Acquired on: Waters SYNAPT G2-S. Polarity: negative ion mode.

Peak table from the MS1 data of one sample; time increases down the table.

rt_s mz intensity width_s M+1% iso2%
776 790.5378 1.4e2 10 - -
776 478.8462 1.3e2 9 - -
776 255.2305 1.1e2 10 - -
776 655.4439 9.5e1 10 - -
777 341.2048 2.0e2 9 - -
777 258.9909 1.6e2 38 - -
777 415.3202 1.3e2 13 - -
777 196.9833 9.2e1 8 - -
778 579.3108 2.7e2 4 - -
778 114.9339 2.4e2 36 - -
778 730.5721 2.0e2 10 - -
778 790.5954 1.6e2 46 - -
778 283.2628 1.3e2 12 - -
778 386.8977 9.7e1 15 - -
779 692.4432 1.6e2 10 - -
779 421.1901 1.0e2 6 - -
780 333.2422 2.7e2 8 - -
780 835.5639 1.6e2 19 - -
780 867.5040 1.4e2 28 - -
780 254.9168 1.4e2 15 - -
780 668.5113 1.3e2 7 - -
780 221.0849 9.9e1 24 - -
780 397.3320 9.2e1 10 - -
781 381.2266 2.4e2 10 - -
781 747.5651 1.7e2 20 - -
781 688.5447 9.9e1 11 - -
781 306.8223 9.7e1 8 - -
781 266.0019 9.1e1 9 - -
782 120.0565 2.4e2 43 - -
782 355.2857 1.9e2 11 - -
782 409.2532 1.6e2 7 - -
782 195.0640 1.5e2 24 - -
782 709.5537 1.4e2 5 - -
782 599.3776 9.8e1 9 - -
782 381.3710 9.7e1 8 - -
782 180.9204 8.3e1 8 - -
782 625.4641 7.4e1 14 - -
783 186.1130 2.1e2 10 - -
783 723.5761 2.1e2 54 46 -
783 256.8468 2.0e2 14 - -
